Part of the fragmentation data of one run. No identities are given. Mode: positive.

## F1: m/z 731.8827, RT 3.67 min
120.081	100
295.142	79
267.146	78
424.187	70
357.216	63
129.102	56
469.239	49
355.198	38
226.115	34
501.240	34
201.085	33
215.141	31
159.089	31
229.121	30
227.101	29
243.130	28
277.118	27
201.119	24
244.134	24
371.164	24
199.183	23
425.191	22
514.251	21
136.077	21
200.102	21
358.206	20
268.153	20
171.109	19

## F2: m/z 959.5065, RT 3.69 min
430.228	100
431.230	20
246.143	16
313.150	15
295.139	11
229.119	10
216.097	9
262.118	9
375.201	9
228.134	8
333.174	8
959.506	8
543.312	8
234.122	8
432.234	6
413.210	5
185.091	5
758.407	4
412.219	4
331.160	3
203.100	3
315.166	3
296.137	3
314.156	3
678.838	3
544.313	3
759.409	3
744.389	3

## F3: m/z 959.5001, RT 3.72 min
430.225	100
203.100	34
431.234	29
959.490	28
295.135	28
957.483	23
262.116	17
215.134	15
314.149	14
263.118	14
185.091	14
216.100	14
159.091	13
200.137	13
228.137	13
378.136	13
244.159	13
246.142	13
543.299	13
235.106	13
229.125	13
199.106	13
468.198	13
773.389	13
879.432	13
129.104	12
375.201	12
270.106	12

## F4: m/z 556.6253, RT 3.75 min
201.122	100
235.118	35
120.079	22
129.101	21
207.124	21
244.094	20
156.100	19
166.060	19
301.112	16
216.095	14
348.181	13
202.124	13
86.096	13
234.144	13
285.129	13
495.255	11
372.147	11
242.151	11
156.075	11
227.172	10
227.065	9
187.116	9
382.185	9
229.114	9
181.061	8
141.103	8
258.105	8
268.095	8

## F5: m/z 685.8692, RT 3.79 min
215.137	100
120.081	65
129.102	56
187.144	55
622.029	44
110.070	37
392.180	31
341.141	30
310.215	29
197.130	29
277.154	27
201.124	27
243.137	25
235.116	25
159.090	25
563.296	22
86.097	22
136.074	22
148.075	22
310.149	21
355.198	20
181.095	20
572.296	19
212.099	19
283.152	19
239.113	18
343.196	18
329.146	18

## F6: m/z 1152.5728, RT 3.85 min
1152.569	100
475.219	36
229.095	30
271.152	27
699.309	26
940.451	25
574.286	22
344.123	21
812.391	21
721.350	19
254.124	18
590.244	17
361.172	16
443.184	15
136.078	13
972.001	13
735.350	11
214.121	11
722.367	11
573.236	10
458.189	10
476.218	10
245.081	10
519.182	10
362.184	10
229.152	10
792.421	9
264.135	9

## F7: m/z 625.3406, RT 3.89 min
622.029	100
623.032	35
540.005	15
477.989	7
558.017	4
475.993	4
541.010	4
455.986	3
413.981	2
393.972	2

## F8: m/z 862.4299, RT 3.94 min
187.108	100
120.081	24
129.100	19
712.841	13
663.303	12
188.109	10
229.150	10
589.771	9
300.190	9
685.356	9
769.879	9
183.149	8
169.091	8
215.138	8
665.227	8
713.336	8
173.129	7
136.074	7
314.133	7
211.143	7
849.413	7
702.366	6
686.354	6
86.096	6
202.092	6
185.128	6
231.094	6
783.071	6

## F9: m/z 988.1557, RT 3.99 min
187.108	100
888.092	16
888.769	13
188.111	11
926.450	11
120.080	10
129.103	9
974.428	7
226.118	7
136.076	7
213.123	7
130.062	7
121.084	7
888.418	7
219.150	7
300.194	7
141.104	7
261.091	6
214.089	6
231.157	6
313.148	6
383.233	6
173.100	6
204.103	6
213.158	6
242.147	6
140.068	6
340.182	6

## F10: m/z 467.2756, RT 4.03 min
156.077	100
139.049	95
110.070	55
467.275	49
422.299	46
121.041	27
420.289	19
137.048	16
95.084	15
465.262	14
448.275	13
147.115	11
271.206	11
93.072	10
95.062	10
464.279	10
182.059	9
244.117	9
272.207	9
140.053	9
199.074	9
212.105	8
450.298	8
449.334	8
157.080	8
424.302	8
404.281	8
422.172	8

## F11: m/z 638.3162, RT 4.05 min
120.080	100
129.102	42
274.104	32
201.125	25
136.073	21
86.094	20
233.093	19
145.060	19
169.131	17
313.156	17
246.107	16
159.090	16
215.146	16
453.215	16
229.159	16
262.137	15
275.109	15
166.086	15
367.204	15
311.118	14
171.117	14
172.072	14
199.108	14
243.108	13
233.162	13
232.118	13
110.067	13
219.111	13

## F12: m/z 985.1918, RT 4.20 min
171.149	100
199.145	59
204.087	53
244.165	44
268.164	37
286.176	28
187.108	24
126.055	23
500.270	22
302.136	21
367.232	20
345.214	18
523.297	18
197.128	17
169.133	14
159.112	14
296.198	13
985.189	12
750.403	12
523.801	11
587.341	10
245.169	9
136.075	9
138.056	9
226.155	8
172.151	8
200.146	8
849.476	8

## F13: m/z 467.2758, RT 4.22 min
139.050	100
467.273	39
295.165	19
121.040	19
465.300	18
137.044	17
464.300	17
422.299	15
110.072	12
450.292	8
156.074	8
449.262	8
367.186	7
423.303	7
451.282	6
450.267	6
277.157	5
404.294	5
353.243	5
139.076	5
260.207	5
119.087	5
406.304	5
287.200	5
147.118	5
421.287	5
120.083	5
254.084	5

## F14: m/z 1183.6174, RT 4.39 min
413.271	100
801.446	65
197.128	50
802.445	46
1183.615	33
684.363	27
389.176	26
136.075	25
120.082	23
361.182	23
585.298	20
296.196	19
169.095	19
414.275	17
169.134	13
226.116	13
217.153	13
915.529	11
685.357	11
244.089	11
373.187	10
159.089	10
1125.574	10
914.529	9
504.246	9
976.987	9
516.272	9
181.088	9

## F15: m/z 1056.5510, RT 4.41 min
482.267	100
1056.555	66
129.102	50
154.049	44
186.119	43
201.124	37
136.074	36
235.072	35
143.118	29
120.081	29
110.069	27
284.166	25
86.096	25
143.079	24
980.538	23
239.114	23
173.127	21
159.087	19
225.122	19
256.126	19
214.114	18
218.042	17
645.853	16
1040.531	16
483.268	16
441.183	15
261.160	15
214.093	14

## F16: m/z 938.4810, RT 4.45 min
129.101	100
938.481	77
120.079	66
244.163	51
445.169	50
110.069	43
136.073	37
427.158	36
526.229	34
154.048	32
201.120	30
459.254	29
482.266	29
757.450	27
225.095	27
544.241	27
217.084	23
200.137	23
686.417	23
558.323	22
173.126	22
868.461	21
187.142	21
233.092	20
216.093	20
518.777	20
226.152	19
329.173	19

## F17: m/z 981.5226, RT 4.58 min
171.112	100
981.522	56
143.117	52
244.165	30
284.194	30
169.096	29
110.071	27
129.104	21
770.451	20
571.314	20
472.252	17
136.073	16
120.080	16
172.116	15
86.096	15
910.470	14
358.205	13
901.489	12
689.845	11
910.978	11
633.304	11
282.182	11
699.412	11
939.242	10
211.144	10
771.460	10
689.337	10
451.253	9

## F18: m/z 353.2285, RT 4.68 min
353.226	100
105.069	42
213.161	37
145.099	33
159.114	32
109.067	32
131.083	24
147.116	19
183.116	18
135.113	18
143.085	18
336.248	17
185.130	16
161.131	15
175.145	15
215.176	14
224.118	14
221.082	12
200.151	12
333.169	12
95.086	11
173.130	11
289.207	10
153.087	10
148.112	10
134.101	10
229.057	10
159.033	10

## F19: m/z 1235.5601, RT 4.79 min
215.138	100
443.226	46
216.142	18
129.101	16
444.225	14
542.306	10
229.095	8
709.320	8
86.095	7
217.131	6
200.098	6
249.119	6
1050.478	6
159.074	5
430.186	5
214.070	5
120.078	5
256.125	5
228.137	5
130.065	5
139.087	5
1049.461	5
197.124	5
346.170	5
997.486	5
251.108	5
172.072	5
641.298	4

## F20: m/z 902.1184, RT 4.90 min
136.074	100
217.114	58
763.350	49
344.144	49
864.392	44
681.825	42
159.091	42
547.283	41
676.318	38
229.154	37
682.323	35
429.254	34
625.795	33
129.101	33
120.079	32
201.121	30
625.285	29
110.072	28
729.367	24
764.358	22
865.408	21
187.067	21
576.261	21
456.202	20
229.117	19
738.378	18
830.365	18
130.052	17

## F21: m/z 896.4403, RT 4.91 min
136.075	100
217.117	75
129.101	67
864.394	55
738.364	41
681.830	41
110.072	39
215.135	37
86.095	33
120.081	33
763.345	32
159.090	29
575.752	28
373.216	28
625.787	27
774.391	25
159.072	25
547.280	24
773.896	24
227.101	24
682.333	24
489.308	23
738.887	23
460.250	22
169.099	22
764.353	20
865.399	20
187.069	20

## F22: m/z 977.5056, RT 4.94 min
247.107	100
471.341	51
136.071	30
120.080	29
453.334	26
373.168	19
248.114	19
249.104	17
84.080	16
259.087	15
129.102	15
110.068	14
245.075	14
186.086	13
435.322	13
229.119	13
213.161	12
159.078	12
159.093	12
217.079	12
153.101	12
260.104	12
963.832	12
283.134	12
489.346	12
230.112	11
141.104	11
467.319	11

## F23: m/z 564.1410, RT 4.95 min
564.141	100
505.129	53
506.132	12
562.143	6
446.108	6
503.133	6
562.393	3
525.315	3
187.144	3
545.332	3
561.297	2
561.344	2
177.131	2
211.151	2
507.131	2
562.349	2
387.256	2
475.267	2
196.086	2
409.259	2
229.153	2
95.087	1
490.112	1
348.155	1
515.212	1
457.289	1
406.858	1
133.064	1

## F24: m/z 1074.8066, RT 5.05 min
244.126	100
120.080	23
245.127	17
147.073	16
173.124	16
129.100	15
215.138	14
136.076	12
201.122	10
357.214	10
130.049	8
459.157	7
183.147	7
975.536	7
256.125	7
159.092	7
169.094	6
878.960	6
369.209	6
295.141	6
710.377	6
186.080	6
230.118	6
795.423	6
896.993	6
612.332	6
504.234	6
155.112	5

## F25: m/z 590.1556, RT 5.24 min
590.154	100
531.141	50
532.144	15
588.160	7
533.146	3
472.131	3
529.147	3
530.148	1
517.128	1

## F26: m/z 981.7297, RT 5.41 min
455.347	100
437.336	99
473.357	74
419.327	55
456.351	30
438.340	28
474.362	19
407.326	19
420.329	16
401.317	12
191.141	11
409.341	11
209.152	10
285.219	9
245.187	8
590.153	8
411.321	8
235.165	8
379.297	7
981.719	7
271.204	6
241.193	6
163.146	6
257.188	6
265.193	6
201.161	6
233.186	6
283.203	5

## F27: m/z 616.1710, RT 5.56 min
616.171	100
557.158	39
558.162	12
614.175	6
555.161	3
498.145	3
559.164	3
556.166	1

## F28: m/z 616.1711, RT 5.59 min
616.170	100
557.158	50
558.162	17
614.174	6
555.163	4
559.160	3
498.146	3
556.164	2
543.147	1
499.147	1

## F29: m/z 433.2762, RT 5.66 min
137.043	100
413.258	56
414.268	31
415.262	18
129.094	11
110.033	11
431.323	10
254.207	10
124.080	9
135.112	9
157.096	9
289.213	9
415.223	9
433.282	8
429.239	8
97.076	8
147.110	8
223.128	8
235.055	8
369.164	8
431.239	8
131.084	7
131.122	7
110.057	7
107.087	7
189.168	7
97.100	7
175.149	7

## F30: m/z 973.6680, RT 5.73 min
469.326	100
191.177	39
470.331	32
441.329	19
279.156	17
203.177	16
423.321	15
233.151	13
487.337	9
395.327	8
217.193	8
192.181	7
397.344	5
265.140	5
205.194	5
471.333	4
163.148	4
187.146	4
189.165	4
442.336	4
120.078	3
204.181	3
173.132	3
483.338	3
424.323	3
377.316	3
129.100	3
277.139	3

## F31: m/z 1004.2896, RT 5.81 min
275.171	100
159.087	61
120.080	55
303.167	53
162.087	52
136.074	49
129.099	35
86.095	34
201.122	34
173.126	30
186.077	27
244.171	26
211.140	26
358.203	25
276.175	24
204.084	23
243.112	22
200.138	22
229.150	20
110.071	20
169.133	20
252.127	19
929.250	18
215.132	18
265.110	18
170.041	18
353.177	17
314.137	17

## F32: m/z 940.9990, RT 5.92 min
187.105	100
129.099	24
120.079	14
499.283	11
209.091	10
188.106	9
298.138	8
483.342	8
201.120	7
204.086	7
401.161	7
242.185	6
646.342	6
136.072	6
316.149	6
428.259	6
481.295	6
181.095	6
214.117	6
270.140	5
121.081	5
313.184	5
199.104	5
717.382	5
723.363	5
110.068	5
311.169	5
217.082	5

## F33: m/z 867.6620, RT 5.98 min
439.352	100
421.342	59
457.362	41
357.275	40
440.356	30
422.346	18
409.342	11
458.365	11
358.278	10
287.234	9
269.224	8
403.332	8
215.177	7
233.187	7
245.187	7
441.359	6
285.218	6
175.147	6
259.204	6
203.177	5
189.161	5
381.312	5
201.161	5
327.265	5
339.264	5
159.113	5
163.147	5
187.145	5

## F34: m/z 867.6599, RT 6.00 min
439.351	100
129.102	49
335.255	47
120.078	38
474.309	36
357.275	35
476.277	35
421.344	32
440.359	30
457.362	30
226.112	26
187.069	25
227.174	25
159.091	23
379.149	23
217.081	22
422.344	21
287.234	21
211.109	20
136.075	19
477.290	18
201.117	17
233.151	17
126.054	17
227.103	17
380.152	16
110.070	15
203.175	15

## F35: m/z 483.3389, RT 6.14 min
483.340	100
184.071	25
481.337	4
185.076	4
411.312	4
299.248	3
437.317	3
117.066	3
250.073	3
217.112	2
367.314	2
183.067	2
203.175	2
367.078	2
311.252	2
347.285	2
378.208	2
163.143	2
198.111	2
145.098	2
206.124	2
332.187	2
337.181	2
137.128	2
450.299	2
214.983	2
465.354	2
129.105	2

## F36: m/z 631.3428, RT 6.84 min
207.003	100
173.018	55
281.036	42
317.060	41
109.028	35
243.022	30
171.001	26
155.012	23
98.983	22
183.002	20
245.040	11
225.015	8
318.067	8
351.186	8
145.046	7
601.163	6
99.003	6
140.997	6
177.005	6
307.265	6
228.965	6
315.715	5
511.325	5
571.402	5
127.036	5
192.075	4
337.225	4
227.024	4

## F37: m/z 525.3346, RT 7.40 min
525.333	100
184.070	17
216.030	6
481.356	5
109.102	5
139.047	4
251.042	3
371.171	3
209.139	3
157.085	3
175.144	3
369.204	3
240.269	3
360.242	3
162.059	3
174.132	3
121.097	3
249.155	3
423.894	3
329.276	3
291.172	2
330.169	2
361.000	2
339.359	2
370.093	2
488.391	2
522.467	2
217.045	2

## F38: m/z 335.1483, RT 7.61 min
140.983	100
189.003	70
185.009	61
149.009	57
201.001	53
317.178	52
166.998	51
174.988	49
154.996	48
157.014	47
142.999	47
130.999	45
170.994	44
161.009	34
176.983	33
168.975	33
182.991	32
191.005	32
142.976	32
169.013	31
153.990	28
177.023	27
191.029	27
199.022	27
215.018	27
223.019	25
164.996	25
158.995	23

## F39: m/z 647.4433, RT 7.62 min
335.252	100
337.266	60
247.129	52
195.097	17
336.255	17
251.123	15
351.212	10
248.131	9
331.223	9
475.332	9
333.148	8
645.427	7
647.447	7
332.152	7
338.266	7
261.144	4
239.052	4
219.130	4
547.360	4
203.020	4
318.210	4
369.207	4
476.335	4
252.125	4
337.101	4
352.218	4
155.009	3
332.221	3

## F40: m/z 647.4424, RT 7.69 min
247.128	100
251.124	44
645.423	21
319.220	19
491.337	17
248.133	14
547.356	12
351.211	11
353.222	11
419.322	9
219.134	9
220.033	8
249.135	8
175.106	8
317.209	8
219.067	7
335.259	7
196.100	7
135.114	7
492.361	7
336.205	7
208.114	7
234.125	6
261.148	6
301.219	6
222.118	6
176.109	6
209.111	6

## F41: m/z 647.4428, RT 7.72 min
247.128	100
251.124	23
248.132	16
647.450	13
195.095	11
281.132	11
317.203	9
547.356	8
491.327	8
319.223	8
353.226	7
209.112	6
252.126	6
351.209	6
175.110	6
548.363	6
318.209	6
117.069	5
337.273	5
419.307	4
645.425	4
219.135	4
335.213	4
259.199	3
211.035	3
205.118	3
182.085	3
287.161	3

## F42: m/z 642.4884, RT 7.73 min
279.227	100
209.153	34
173.132	26
277.213	23
137.132	19
195.136	19
280.232	19
220.035	19
223.167	18
123.113	17
109.101	17
161.129	15
165.127	14
163.151	14
127.073	13
179.144	12
261.219	12
95.089	12
149.094	12
151.108	12
159.111	12
278.211	11
337.267	11
149.130	10
137.095	10
390.295	10
193.121	10
247.129	10

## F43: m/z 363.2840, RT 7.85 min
140.983	100
190.999	72
189.003	70
209.008	64
166.999	61
185.008	60
149.008	59
174.989	56
131.000	52
154.998	51
157.015	51
211.025	50
363.284	45
153.992	44
132.992	43
142.978	40
182.995	39
168.991	38
197.009	37
191.037	37
159.008	37
343.194	36
156.978	34
205.009	33
229.036	32
156.991	31
155.986	31
170.996	30

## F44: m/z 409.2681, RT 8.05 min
112.999	100
169.025	65
109.101	14
121.103	11
157.099	11
201.162	11
225.157	10
268.030	10
161.132	9
171.005	9
189.163	8
285.046	8
242.953	8
259.167	8
390.324	8
255.176	7
100.073	7
203.169	7
215.182	7
366.299	7
375.306	7
213.045	7
133.094	6
319.240	6
162.128	6
161.024	6
108.085	6
241.189	6

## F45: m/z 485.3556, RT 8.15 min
485.352	100
158.058	70
219.075	45
175.085	30
132.043	28
157.075	21
174.051	18
159.062	14
130.062	14
173.068	13
202.045	11
146.061	9
186.078	7
423.336	7
203.073	6
176.107	6
378.311	5
220.077	5
226.946	5
468.323	4
467.335	4
300.142	4
145.095	4
225.113	4
244.880	4
238.053	4
176.080	4
94.063	4

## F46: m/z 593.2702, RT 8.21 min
593.271	100
591.454	100
293.208	35
321.238	20
533.246	18
505.215	9
534.251	8
532.160	7
591.252	7
123.116	7
294.209	6
277.134	6
479.265	6
590.521	6
591.292	6
91.058	6
276.137	6
168.085	6
136.079	5
190.049	5
502.772	5
297.935	5
109.103	5
279.223	5
163.001	5
564.245	5
233.021	5
318.110	5

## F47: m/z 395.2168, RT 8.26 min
174.990	100
189.003	96
173.009	56
170.995	44
177.002	35
191.018	34
181.051	33
185.009	32
176.983	32
190.999	32
116.972	30
148.960	29
203.019	26
171.028	25
158.995	25
149.009	23
161.008	22
205.015	22
157.013	21
367.197	19
153.017	18
163.005	17
209.082	16
130.996	16
152.997	15
199.024	15
156.975	15
313.161	14

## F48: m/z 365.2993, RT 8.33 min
365.298	100
140.069	23
128.077	13
283.070	11
179.154	10
350.306	9
111.062	9
236.907	8
137.093	8
209.077	8
101.059	8
140.996	7
254.277	7
251.121	7
204.037	7
122.099	7
290.280	7
296.053	7
207.014	7
165.028	7
198.046	6
131.001	6
193.029	6
189.007	6
184.046	6
173.981	6
240.263	6
215.034	6

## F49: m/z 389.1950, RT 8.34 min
189.004	100
174.989	96
170.994	63
166.997	51
140.983	50
176.983	40
203.020	38
158.995	34
185.008	33
191.000	33
142.997	31
169.013	31
130.999	30
161.009	29
151.003	25
146.994	23
177.018	22
165.003	21
168.987	21
128.985	21
191.034	21
201.006	21
215.018	21
153.019	20
184.985	20
157.009	20
205.015	20
237.037	19

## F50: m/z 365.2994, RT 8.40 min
140.069	100
128.069	37
350.303	37
240.266	27
290.284	12
110.059	10
112.073	9
122.058	8
304.298	5
82.066	5
306.309	5
154.085	4
96.080	4
98.061	4
111.044	3
340.317	3
308.289	3
322.305	3
168.099	3
332.296	2
94.064	2
296.288	2
129.077	2

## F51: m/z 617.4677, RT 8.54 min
615.450	100
321.236	98
477.983	84
540.002	75
393.969	53
320.221	45
413.977	42
614.444	38
457.991	34
475.979	33
319.213	30
558.016	30
125.092	27
600.377	26
424.022	24
331.950	23
287.951	23
84.080	23
371.282	22
143.119	22
169.097	22
502.205	22
601.474	22
214.891	21
357.781	21
224.982	20
269.999	20
431.317	20

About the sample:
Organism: Mus musculus
Instrument: impact
Study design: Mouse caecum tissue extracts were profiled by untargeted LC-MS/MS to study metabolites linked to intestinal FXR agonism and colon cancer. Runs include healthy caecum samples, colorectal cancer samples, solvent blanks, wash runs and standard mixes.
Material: caecum tissue
Health: healthy
Extract: methanol-water (1:1)
Method: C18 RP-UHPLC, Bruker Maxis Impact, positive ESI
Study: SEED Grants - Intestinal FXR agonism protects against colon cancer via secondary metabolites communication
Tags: SEED Grants, Mouse, GNPS, Metabolomics
